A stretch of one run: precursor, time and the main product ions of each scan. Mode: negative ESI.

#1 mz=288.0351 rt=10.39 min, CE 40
major, > 20 %:
52.9090; 59.0139; 145.9570; 288.0354

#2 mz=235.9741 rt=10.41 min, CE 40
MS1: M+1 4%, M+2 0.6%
major, > 20 %:
59.0140
moderate, 5–20 %:
191.9845; 235.9740
minor, ≤ 5 %:
208.9509

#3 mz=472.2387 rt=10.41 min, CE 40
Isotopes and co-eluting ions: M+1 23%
major, > 20 %:
56.1922; 100.5153; 114.1753; 146.3545

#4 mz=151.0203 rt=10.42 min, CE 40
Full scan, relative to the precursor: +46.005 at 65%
major, > 20 %:
131.0144; 132.0132; 136.0170
moderate, 5–20 %:
63.9364; 111.8536; 118.9005

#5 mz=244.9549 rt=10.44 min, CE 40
major, > 20 %:
142.9253; 244.9556
moderate, 5–20 %:
143.9256

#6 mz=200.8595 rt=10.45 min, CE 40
major, > 20 %:
99.9261; 200.8596
moderate, 5–20 %:
59.0141
minor, ≤ 5 %:
100.9262

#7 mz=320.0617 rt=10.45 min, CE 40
major, > 20 %:
67.7526; 88.2269; 215.0333; 263.3703; 292.3130

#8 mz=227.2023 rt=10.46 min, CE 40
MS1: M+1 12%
major, > 20 %:
227.2018
moderate, 5–20 %:
140.9310

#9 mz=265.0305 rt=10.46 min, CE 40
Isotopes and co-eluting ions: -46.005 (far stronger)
major, > 20 %:
131.0143; 133.0096; 142.9260; 221.0242; 265.0304
moderate, 5–20 %:
81.9214

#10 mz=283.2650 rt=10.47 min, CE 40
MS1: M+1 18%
major, > 20 %:
283.2649
minor, ≤ 5 %:
70.8154

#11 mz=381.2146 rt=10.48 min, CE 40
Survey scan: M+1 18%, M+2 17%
major, > 20 %:
59.0139; 66.5020; 239.5190

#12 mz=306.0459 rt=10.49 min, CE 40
major, > 20 %:
131.0137; 174.0247; 175.0210; 288.0352; 302.2767

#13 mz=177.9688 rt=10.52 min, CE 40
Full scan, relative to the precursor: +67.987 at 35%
major, > 20 %:
59.0141
moderate, 5–20 %:
90.9240
minor, ≤ 5 %:
52.7689; 72.3518; 80.0062; 100.8276

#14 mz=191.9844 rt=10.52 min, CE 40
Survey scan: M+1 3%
major, > 20 %:
59.0140
minor, ≤ 5 %:
74.7478; 107.9268

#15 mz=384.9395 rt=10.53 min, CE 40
major, > 20 %:
59.0141; 234.9757; 251.8768
moderate, 5–20 %:
172.9540; 184.1594; 302.3096; 317.9283

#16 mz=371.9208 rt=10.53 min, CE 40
major, > 20 %:
59.0141; 87.6098; 101.1756; 103.3368; 141.4099; 274.8366; 357.1039

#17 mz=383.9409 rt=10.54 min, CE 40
major, > 20 %:
59.0140; 98.0374; 235.9726; 279.0862

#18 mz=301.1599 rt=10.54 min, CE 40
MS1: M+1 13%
major, > 20 %:
94.0777; 199.8511; 200.8523; 245.9022

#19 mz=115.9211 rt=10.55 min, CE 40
major, > 20 %:
99.9261; 115.9210
minor, ≤ 5 %:
100.9263

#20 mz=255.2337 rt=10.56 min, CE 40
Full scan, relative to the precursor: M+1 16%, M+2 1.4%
major, > 20 %:
255.2338
minor, ≤ 5 %:
255.1702; 255.3177

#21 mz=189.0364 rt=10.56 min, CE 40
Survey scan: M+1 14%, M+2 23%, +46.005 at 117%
major, > 20 %:
63.1455; 66.2803; 69.2008; 75.6227; 99.9258; 111.0001; 115.9211

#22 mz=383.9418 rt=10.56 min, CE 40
major, > 20 %:
59.0141; 235.9740
moderate, 5–20 %:
170.0966; 193.9626; 207.9795; 284.0081; 288.2162

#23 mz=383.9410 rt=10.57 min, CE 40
major, > 20 %:
59.0140; 235.9725
moderate, 5–20 %:
76.0658; 80.9712; 220.0734; 358.4384; 375.3654

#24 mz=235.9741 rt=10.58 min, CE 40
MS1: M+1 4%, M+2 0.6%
major, > 20 %:
59.0140
moderate, 5–20 %:
191.9846
minor, ≤ 5 %:
208.9512; 235.9741

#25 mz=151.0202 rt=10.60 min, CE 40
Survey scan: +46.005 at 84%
major, > 20 %:
131.0144; 132.0131; 136.0167
moderate, 5–20 %:
118.8996

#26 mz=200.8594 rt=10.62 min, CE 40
major, > 20 %:
99.9261; 200.8597
moderate, 5–20 %:
59.0141
minor, ≤ 5 %:
100.9262

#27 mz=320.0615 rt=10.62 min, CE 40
major, > 20 %:
62.1761; 64.6252; 68.6414; 72.4580; 108.9435; 124.6359; 228.8508; 239.6169

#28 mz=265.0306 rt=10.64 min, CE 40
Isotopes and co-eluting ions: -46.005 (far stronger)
major, > 20 %:
131.0140; 133.0094; 142.9254; 265.0309
moderate, 5–20 %:
221.0231

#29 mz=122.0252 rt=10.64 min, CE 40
major, > 20 %:
66.0352; 94.0300; 122.0253

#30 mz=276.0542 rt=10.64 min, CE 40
major, > 20 %:
101.1358; 130.0178; 131.0144; 144.0337; 145.0297; 232.0473; 276.0552

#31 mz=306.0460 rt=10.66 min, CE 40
major, > 20 %:
174.0248; 175.0212; 288.0350
moderate, 5–20 %:
130.0167; 141.1469

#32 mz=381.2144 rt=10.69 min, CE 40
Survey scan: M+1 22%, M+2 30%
major, > 20 %:
59.0140; 67.9891; 208.8995; 251.0869; 334.9937

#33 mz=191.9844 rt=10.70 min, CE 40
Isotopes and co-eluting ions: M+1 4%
major, > 20 %:
59.0141
moderate, 5–20 %:
107.9266
minor, ≤ 5 %:
70.6831; 94.3538; 114.3982; 155.7880

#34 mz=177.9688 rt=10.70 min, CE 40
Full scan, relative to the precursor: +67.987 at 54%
major, > 20 %:
59.0141
moderate, 5–20 %:
91.9317
minor, ≤ 5 %:
54.9807; 60.8853; 73.0699

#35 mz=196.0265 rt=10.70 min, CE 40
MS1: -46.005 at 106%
major, > 20 %:
50.9285; 63.0027; 132.0135; 133.0098

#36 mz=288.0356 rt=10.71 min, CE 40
major, > 20 %:
59.0140; 189.2404; 218.2097; 229.1483; 231.1166; 248.8976; 288.0365

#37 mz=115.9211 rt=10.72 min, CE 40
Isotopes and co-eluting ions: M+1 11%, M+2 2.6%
major, > 20 %:
99.9261; 115.9210
minor, ≤ 5 %:
100.9263

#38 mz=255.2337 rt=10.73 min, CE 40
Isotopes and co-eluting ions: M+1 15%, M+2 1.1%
major, > 20 %:
255.2337
minor, ≤ 5 %:
255.1683; 255.3174

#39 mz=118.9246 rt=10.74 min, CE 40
major, > 20 %:
118.9246
minor, ≤ 5 %:
99.9260; 101.1351; 101.9244

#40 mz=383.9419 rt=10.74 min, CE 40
major, > 20 %:
59.0141; 148.0075; 207.9792; 235.9760

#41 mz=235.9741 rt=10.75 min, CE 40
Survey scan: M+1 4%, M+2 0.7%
major, > 20 %:
59.0140
moderate, 5–20 %:
191.9845
minor, ≤ 5 %:
208.9511; 235.9739

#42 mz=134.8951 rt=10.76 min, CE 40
major, > 20 %:
134.8950
moderate, 5–20 %:
99.9260
minor, ≤ 5 %:
56.0146; 69.0650; 117.9198

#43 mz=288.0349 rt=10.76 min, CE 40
major, > 20 %:
59.0141; 142.0473; 142.9266; 282.1176; 288.0369

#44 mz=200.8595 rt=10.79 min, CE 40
major, > 20 %:
99.9261; 200.8597
moderate, 5–20 %:
59.0141
minor, ≤ 5 %:
100.9262

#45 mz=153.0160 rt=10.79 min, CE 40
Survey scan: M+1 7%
major, > 20 %:
133.0096; 153.0158
moderate, 5–20 %:
77.6271; 141.5275
minor, ≤ 5 %:
50.3336; 69.8031; 71.2010; 115.7505

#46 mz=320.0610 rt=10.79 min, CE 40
major, > 20 %:
66.7420; 115.1628; 117.8922; 226.1360

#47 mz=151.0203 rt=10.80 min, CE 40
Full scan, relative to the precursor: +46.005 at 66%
major, > 20 %:
131.0142; 132.0134; 136.0171
moderate, 5–20 %:
79.9595

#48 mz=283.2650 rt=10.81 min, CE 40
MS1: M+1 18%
major, > 20 %:
283.2650
minor, ≤ 5 %:
283.1626; 283.1907; 283.2065; 283.3425

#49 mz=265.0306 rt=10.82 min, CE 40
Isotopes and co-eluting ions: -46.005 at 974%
major, > 20 %:
131.0145; 133.0094; 142.9257; 221.0246
moderate, 5–20 %:
124.9559; 205.8295; 265.0311

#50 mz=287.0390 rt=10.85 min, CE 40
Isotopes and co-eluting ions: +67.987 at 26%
major, > 20 %:
54.9395; 83.1638; 103.7237; 154.7234; 287.0384

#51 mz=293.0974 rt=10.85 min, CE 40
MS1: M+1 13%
major, > 20 %:
58.1821; 64.4511; 73.8315; 74.0250; 259.1087

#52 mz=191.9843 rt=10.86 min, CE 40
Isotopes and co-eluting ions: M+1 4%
major, > 20 %:
59.0140
moderate, 5–20 %:
107.9266
minor, ≤ 5 %:
66.0399; 113.1396

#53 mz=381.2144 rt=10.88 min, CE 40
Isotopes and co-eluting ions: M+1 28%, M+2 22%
major, > 20 %:
59.0141; 138.1023; 304.7096; 314.6855

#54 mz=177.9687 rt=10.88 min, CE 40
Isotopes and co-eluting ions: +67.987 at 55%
major, > 20 %:
59.0140
minor, ≤ 5 %:
164.6797

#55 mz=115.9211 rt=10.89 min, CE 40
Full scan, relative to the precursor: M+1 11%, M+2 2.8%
major, > 20 %:
99.9261; 115.9210
minor, ≤ 5 %:
100.9263

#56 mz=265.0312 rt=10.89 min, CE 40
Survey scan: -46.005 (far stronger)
major, > 20 %:
131.0148; 133.0096; 142.9257; 221.0241; 265.0333
moderate, 5–20 %:
247.0209

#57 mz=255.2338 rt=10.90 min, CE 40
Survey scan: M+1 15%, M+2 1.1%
major, > 20 %:
255.2337
minor, ≤ 5 %:
255.1702; 255.3087

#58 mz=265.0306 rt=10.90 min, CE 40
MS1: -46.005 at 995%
major, > 20 %:
133.0095; 142.9254; 221.0236; 265.0310
moderate, 5–20 %:
63.0434; 131.0137; 150.0246; 204.7969

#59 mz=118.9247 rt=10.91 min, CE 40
major, > 20 %:
118.9246
minor, ≤ 5 %:
99.9262; 101.9242; 101.9310; 105.1114

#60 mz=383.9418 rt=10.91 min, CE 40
major, > 20 %:
59.0140; 101.1393; 191.8667; 235.9737; 301.2786; 302.2901

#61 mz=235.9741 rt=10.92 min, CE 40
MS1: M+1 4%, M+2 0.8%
major, > 20 %:
59.0140
moderate, 5–20 %:
191.9846
minor, ≤ 5 %:
208.9510; 235.9738

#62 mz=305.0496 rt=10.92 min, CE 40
major, > 20 %:
80.9706; 130.0184; 173.0278; 174.0238; 175.0220; 287.0388; 305.0478
moderate, 5–20 %:
74.0806

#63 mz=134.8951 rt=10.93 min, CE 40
major, > 20 %:
134.8950
moderate, 5–20 %:
99.9261
minor, ≤ 5 %:
50.9973; 117.9194

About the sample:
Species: Mus musculus
Acquired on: Thermo Q Exactive HF hybrid Orbitrap
Sample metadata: material: anterior cingulate cortex; genotype: wild type; strain: C57 (wild-type control for Shank3b); treatment: WT; sample source: Anterior Cingulate Cortex; chromatography: Reversed phase; Thermo Hypersil GOLD aQ (100 x 2.1mm,1.9um)
Dataset: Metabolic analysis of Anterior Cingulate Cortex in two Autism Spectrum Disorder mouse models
